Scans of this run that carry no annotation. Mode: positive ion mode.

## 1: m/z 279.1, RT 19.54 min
201.0;17
202.1;4
203.0;3
204.8;7
213.0;5
217.1;3
219.0;72
219.9;6
221.1;4
223.4;3
231.2;8
238.6;5
241.2;13
243.1;12
249.2;4
258.0;3
259.2;100
260.1;13
261.1;26
263.1;3
265.0;9
277.1;4

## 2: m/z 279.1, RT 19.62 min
200.9;16
203.2;10
209.3;4
214.7;4
217.1;4
219.0;100
220.0;6
221.1;4
233.1;7
235.1;4
237.0;4
243.1;15
244.2;2
257.0;4
258.1;5
259.2;57
260.0;13
261.2;28
262.2;3
265.1;3

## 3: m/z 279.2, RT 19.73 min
201.1;26
201.6;4
202.8;6
206.1;5
207.1;3
208.2;8
219.0;100
219.9;4
221.0;22
223.1;7
233.2;4
235.2;17
241.1;16
243.1;19
250.1;15
259.2;36
259.4;4
260.1;7
261.2;30
265.1;79
265.4;6
266.0;10

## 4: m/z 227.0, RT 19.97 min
207.1;46
208.2;22
209.1;100
210.1;4
211.1;8

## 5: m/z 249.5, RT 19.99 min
203.1;13
204.0;2
205.2;6
208.5;3
213.3;13
221.0;15
223.0;2
229.1;29
230.0;3
231.1;100
232.0;52
232.9;12
238.1;5
249.9;6

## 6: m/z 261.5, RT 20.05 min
200.0;30
201.1;13
202.0;20
202.6;6
203.1;59
203.9;10
205.1;22
213.1;23
216.1;40
219.0;40
223.0;55
230.2;8
231.1;12
233.0;6
241.1;20
242.0;21
243.1;100
243.4;31
244.3;61
247.1;15
248.1;14
259.7;31

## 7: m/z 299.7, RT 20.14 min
203.2;2
207.1;4
211.1;4
221.3;3
235.3;3
245.2;42
246.2;5
253.3;2
263.3;100
264.2;4
279.0;3
280.2;2
281.3;74
282.3;5
299.9;38

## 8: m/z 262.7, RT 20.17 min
201.0;3
205.0;22
216.0;8
217.1;7
219.3;13
234.1;2
235.0;2
242.0;13
243.2;34
245.1;100
245.9;5

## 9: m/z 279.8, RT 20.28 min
200.9;13
205.1;3
212.9;4
215.0;5
219.0;100
220.0;11
220.9;8
223.3;3
231.4;4
233.1;3
243.1;5
248.9;3
259.0;4
260.2;4
261.1;12
262.9;4
265.1;4
267.1;3

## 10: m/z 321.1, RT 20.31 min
213.0;11
217.1;7
237.3;13
238.0;31
245.1;10
247.1;21
259.3;22
265.0;100
274.8;5
277.3;17
283.3;18
297.2;5
300.1;15
301.1;12
303.0;20
303.5;4
305.2;66
308.6;8
310.1;39
317.9;11
321.2;14

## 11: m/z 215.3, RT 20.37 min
200.9;14
213.3;4
215.2;100

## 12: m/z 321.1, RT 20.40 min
207.1;16
221.1;8
228.2;8
249.2;10
259.3;100
263.1;19
272.9;6
285.2;8
297.2;15
298.1;58
299.9;9
301.3;83
302.0;23
302.7;10
303.3;37
303.8;7
306.0;6
309.4;18
314.8;12
315.2;6
318.7;44
321.0;10

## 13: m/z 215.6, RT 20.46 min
200.9;100
201.4;24
202.1;13
204.9;13

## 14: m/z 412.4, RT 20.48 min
247.2;12
265.2;39
274.6;2
301.1;3
301.7;2
314.2;2
348.1;7
350.4;8
366.3;32
366.6;5
392.6;2
394.2;100
395.2;20
395.8;7
409.6;3

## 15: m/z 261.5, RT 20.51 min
200.9;23
201.9;42
205.1;58
205.9;61
213.9;4
215.2;21
216.9;29
219.1;14
224.7;9
227.1;39
227.9;13
232.1;11
241.2;100
242.0;45
243.1;35
244.1;15
245.1;9

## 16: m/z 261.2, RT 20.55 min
201.2;3
203.0;11
204.1;4
205.0;3
214.0;3
217.1;5
223.1;6
229.1;43
230.0;11
231.2;14
234.1;5
241.0;81
242.1;20
243.1;100
244.1;7

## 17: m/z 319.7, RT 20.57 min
208.9;20
225.9;13
233.1;9
235.2;19
257.1;16
259.0;51
275.9;39
277.1;72
280.8;13
300.0;100
301.3;23
302.0;36
303.1;42
315.9;12

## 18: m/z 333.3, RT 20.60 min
203.0;21
227.1;9
232.2;44
238.3;42
240.2;54
245.1;8
251.9;3
253.1;34
260.1;17
271.0;9
277.2;38
277.9;5
295.2;12
303.0;18
309.9;22
313.2;100
313.9;17
314.3;5
315.2;31
315.6;25
316.2;79
333.6;36

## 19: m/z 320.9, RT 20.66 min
209.0;7
212.9;25
240.0;15
243.1;52
255.8;53
258.0;8
263.4;32
273.0;7
274.9;15
276.4;21
281.0;55
283.1;41
285.2;37
295.2;36
301.0;7
302.0;22
303.3;50
308.3;17
318.1;100
320.8;19

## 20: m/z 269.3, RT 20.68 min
202.9;7
207.0;5
208.0;7
209.1;27
221.0;6
222.0;12
223.2;13
225.1;6
227.9;9
231.1;34
233.1;13
237.0;100
237.6;6
238.1;24
239.0;9
249.2;36
250.1;12
251.1;60
251.7;9
252.1;7
255.9;6
267.0;8

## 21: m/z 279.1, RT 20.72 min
201.0;45
202.2;11
203.1;7
214.1;13
217.1;6
218.1;5
219.0;100
220.3;10
221.1;22
231.0;4
233.1;7
235.0;7
243.1;35
259.1;48
261.2;24

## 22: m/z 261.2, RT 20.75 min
204.0;100
205.0;10
212.7;42
214.1;7
215.1;39
224.2;84
225.2;62
229.1;30
233.1;39
240.9;13
241.4;18
241.8;6
243.2;49
245.0;27
257.0;44
260.9;31

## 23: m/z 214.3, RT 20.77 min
201.2;100
202.4;97
203.0;89
203.9;8
209.8;16

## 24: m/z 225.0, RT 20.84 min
201.8;2
204.2;2
205.0;74
205.9;15
206.3;5
207.1;100
208.0;13
210.9;10
211.8;4
212.9;2
214.5;3
215.2;11

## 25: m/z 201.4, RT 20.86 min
201.1;100

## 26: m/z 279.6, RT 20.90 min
200.3;13
201.0;24
201.9;6
205.1;8
219.0;100
219.9;16
220.9;7
222.0;3
234.0;5
235.3;3
241.1;6
243.1;6
245.0;6
249.0;5
259.1;16
259.9;5
261.1;20

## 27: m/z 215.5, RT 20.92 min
201.2;10
215.1;100

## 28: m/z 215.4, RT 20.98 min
201.0;9
215.2;100

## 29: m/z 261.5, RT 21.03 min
201.0;23
203.0;12
204.9;7
213.1;21
214.8;4
217.2;54
223.1;7
229.1;8
231.1;44
233.3;7
241.2;84
241.8;29
242.2;5
243.1;100
244.1;24
249.0;22
255.9;8

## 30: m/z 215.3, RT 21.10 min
201.0;67
215.0;100
215.5;12

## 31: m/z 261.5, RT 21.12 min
201.2;100
202.1;11
203.0;19
203.7;25
205.2;12
211.2;15
213.0;10
214.1;33
217.0;23
218.2;22
220.0;6
223.1;29
231.0;23
233.2;9
241.0;78
241.9;3
243.1;29
245.1;9
246.6;4
248.5;44
256.9;3

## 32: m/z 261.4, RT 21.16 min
201.1;27
203.1;13
204.1;5
205.0;29
207.0;21
212.1;5
213.1;57
213.3;8
215.1;97
216.9;16
224.9;9
229.2;11
231.1;22
232.4;10
233.0;68
241.0;47
241.4;10
242.2;34
243.0;100
244.2;69
244.9;21
259.7;6

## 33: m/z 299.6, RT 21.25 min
211.2;4
221.1;2
225.2;5
235.2;2
245.2;37
263.2;100
264.2;7
279.2;7
281.2;51
281.6;4
282.1;5
299.2;16

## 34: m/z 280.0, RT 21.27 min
201.0;22
202.0;3
203.2;3
217.5;2
219.0;100
220.1;3
221.0;3
223.3;5
235.2;2
237.8;2
243.2;4
245.3;3
259.1;7
259.6;2
261.1;13
263.2;6

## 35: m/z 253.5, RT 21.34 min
206.1;9
207.0;12
209.0;4
211.0;6
217.2;16
219.1;11
219.5;3
223.9;8
233.2;28
234.1;15
235.1;100
235.9;23
237.2;24

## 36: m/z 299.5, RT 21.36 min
202.9;2
211.0;2
225.2;7
233.4;3
238.9;3
245.1;26
246.2;8
261.2;6
263.2;100
264.2;8
279.2;10
280.3;10
281.2;19
282.2;4
283.3;3
299.1;14
299.5;2

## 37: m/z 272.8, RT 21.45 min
202.2;3
203.9;5
209.2;10
211.0;6
212.1;5
217.1;17
226.1;7
227.1;11
228.2;39
235.3;15
236.9;5
238.1;12
243.1;5
253.2;66
254.1;28
255.2;100
256.1;4
257.4;20
259.5;26
266.1;24
271.0;96
273.1;11

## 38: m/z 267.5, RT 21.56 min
209.1;3
210.9;14
231.2;25
232.0;5
236.2;11
237.1;37
237.4;11
239.1;19
239.9;3
247.1;4
248.1;12
249.1;100
251.2;6
252.0;2
252.9;5
256.9;2
258.6;15
265.0;5

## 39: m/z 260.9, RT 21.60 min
200.1;13
201.0;7
203.3;32
205.2;21
214.0;9
215.2;7
217.0;4
231.1;5
232.1;13
233.3;8
241.1;74
242.1;39
243.1;100
245.1;40

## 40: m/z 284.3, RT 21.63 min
200.9;41
209.0;4
214.2;34
217.0;24
222.0;29
223.1;100
227.2;16
229.5;5
240.2;23
241.2;5
244.4;11
247.0;58
250.9;42
253.0;5
255.1;21
264.1;95
265.4;49
267.1;32
268.1;38
269.0;44
269.9;16
282.8;4

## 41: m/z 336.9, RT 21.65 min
203.1;4
205.1;21
206.1;6
207.3;13
213.2;5
221.2;3
224.2;3
226.1;13
235.2;6
240.1;9
249.3;21
254.1;7
288.1;5
294.2;13
301.2;29
302.4;6
303.2;31
307.2;4
318.4;13
319.3;100
320.3;33
321.3;56

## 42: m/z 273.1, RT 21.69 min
202.2;9
202.9;2
207.0;8
209.0;11
215.1;12
217.0;100
217.9;30
226.2;3
230.9;8
235.1;7
237.0;3
237.9;16
245.2;5
251.4;4
253.0;5
254.9;54
259.0;3
261.5;13
272.9;7

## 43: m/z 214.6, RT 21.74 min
201.1;30
202.1;100

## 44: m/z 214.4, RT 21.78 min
201.2;100
214.7;3

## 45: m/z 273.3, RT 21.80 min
204.1;5
212.1;30
213.0;8
215.1;38
216.9;100
224.9;5
227.5;7
229.0;11
233.2;20
235.2;43
240.1;10
240.9;4
243.3;12
245.1;35
253.3;75
254.1;29
255.2;100
256.0;24
256.8;25
259.0;3
264.1;4
271.3;19

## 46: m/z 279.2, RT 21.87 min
201.0;33
202.0;8
202.7;4
217.1;9
218.0;4
219.0;100
220.0;22
221.0;11
224.1;4
232.0;9
233.1;10
241.3;12
243.1;5
245.3;3
259.0;15
260.2;21
261.1;5
261.4;3
263.0;6
263.9;3
267.4;3
268.0;4

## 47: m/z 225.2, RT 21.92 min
205.1;38
206.1;21
207.0;100
208.1;23
209.0;10
214.9;8
216.5;5
225.1;31

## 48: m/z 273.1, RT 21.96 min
200.1;7
201.0;47
211.1;21
213.2;45
214.0;10
216.1;13
217.0;38
224.9;12
231.3;4
232.1;8
236.9;3
239.1;14
240.4;8
241.2;6
246.1;31
251.2;3
254.1;65
255.1;100
256.2;40
257.1;17
268.9;5
271.0;12

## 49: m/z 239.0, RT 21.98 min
200.9;6
202.1;59
203.1;6
207.0;3
209.0;91
210.0;5
217.8;3
219.1;54
219.8;19
221.1;100
222.0;21
223.0;6
226.9;8
235.9;17
239.1;7

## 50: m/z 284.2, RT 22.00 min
200.9;11
209.1;51
213.2;5
213.9;32
225.0;38
229.2;23
236.9;3
239.1;6
241.2;100
242.0;7
243.1;8
247.2;67
248.2;4
255.1;5
264.1;17
265.3;90
266.2;47
267.1;23
268.1;11
268.8;8
269.2;3
284.1;16

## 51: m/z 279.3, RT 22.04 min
201.0;19
205.1;10
215.1;7
217.0;4
219.0;100
220.1;7
221.1;12
223.2;2
223.9;2
231.1;3
235.3;3
236.0;4
241.1;4
243.2;8
259.0;10
260.1;6
261.1;5
262.3;2
263.1;17

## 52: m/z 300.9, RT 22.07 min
201.1;20
204.0;36
204.3;9
229.2;16
230.1;6
231.1;3
232.0;13
233.1;13
240.2;100
240.5;14
241.2;8
245.0;37
252.9;13
263.3;25
265.2;3
273.1;4
281.2;58
282.1;9
283.2;38
284.5;40
285.8;16
296.9;7

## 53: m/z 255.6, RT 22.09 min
202.0;24
208.1;18
213.1;8
215.1;13
217.9;28
219.1;10
227.0;3
236.1;36
237.0;100
237.4;12
238.0;7
239.1;15
239.5;9
243.0;8
253.6;23

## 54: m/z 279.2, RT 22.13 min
201.0;26
201.5;6
203.0;9
217.0;11
217.9;7
219.0;100
221.1;4
229.1;15
233.2;5
234.0;9
235.0;4
236.2;3
244.2;5
245.2;4
249.0;16
249.7;6
259.1;17
261.1;18

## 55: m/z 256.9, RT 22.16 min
201.1;12
209.2;17
211.1;11
213.1;25
214.0;12
215.2;4
216.0;14
217.1;41
219.2;8
225.9;4
226.9;31
232.1;23
237.2;37
238.1;100
239.3;55
240.4;48
241.1;53
244.4;14
246.8;16

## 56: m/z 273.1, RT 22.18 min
201.1;6
202.1;4
206.3;17
211.1;14
213.0;9
214.1;26
215.1;10
216.9;12
231.0;9
235.2;7
239.0;10
245.3;9
253.1;14
254.2;42
255.2;100
256.2;9
257.4;4
258.2;4
262.1;3
271.2;6

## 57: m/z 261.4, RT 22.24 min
201.1;21
203.2;41
205.2;4
214.1;4
214.9;46
215.3;6
217.0;9
217.9;3
219.1;9
230.5;2
231.9;5
232.8;5
235.9;4
241.1;62
241.8;5
243.0;100
244.0;18
245.0;13
251.9;19
257.3;9

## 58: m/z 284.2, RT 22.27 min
200.8;39
207.1;3
212.2;3
220.9;3
221.9;4
227.0;21
233.2;5
237.0;36
238.3;27
239.0;11
240.1;50
241.3;11
247.1;24
248.3;8
254.2;41
255.1;3
264.4;3
265.1;100
266.4;11
267.2;24
269.2;2
279.0;5

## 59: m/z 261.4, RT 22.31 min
200.1;10
214.8;12
216.0;3
217.0;10
223.0;5
229.7;5
231.1;3
232.9;8
241.2;100
241.5;6
242.9;15
245.2;5
247.2;6
258.9;6

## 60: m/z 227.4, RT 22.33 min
201.2;53
207.1;100
207.8;15
208.2;4
209.0;93
209.4;16
210.0;30
211.1;26

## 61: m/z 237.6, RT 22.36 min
201.1;18
203.0;16
207.0;2
209.0;100
210.0;10
210.9;3
218.3;6
219.0;72
219.5;4
220.1;33
221.1;20
222.0;3

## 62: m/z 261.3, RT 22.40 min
201.0;5
202.0;11
203.1;100
207.0;26
215.1;38
215.9;2
222.9;2
225.1;3
231.0;39
241.2;47
241.9;23
243.0;42
248.0;25
257.0;13
261.1;3

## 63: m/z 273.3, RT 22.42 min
203.0;7
207.0;4
211.1;22
211.9;5
215.2;46
216.9;15
225.1;20
228.7;8
232.0;11
233.1;12
236.9;9
238.7;15
242.9;25
246.5;7
253.2;17
255.1;100
256.9;48
259.2;6
269.6;4
271.2;5
273.2;13

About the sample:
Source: Glutamicibacter arilaitensis
MS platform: impact
Setting: large scale culture
Strain: JB182
Treatment: desferrioxamine B
Medium: 10% liquid cheese curd medium
Dataset: fractionated extractions JB182 qTOF Fractions D E F
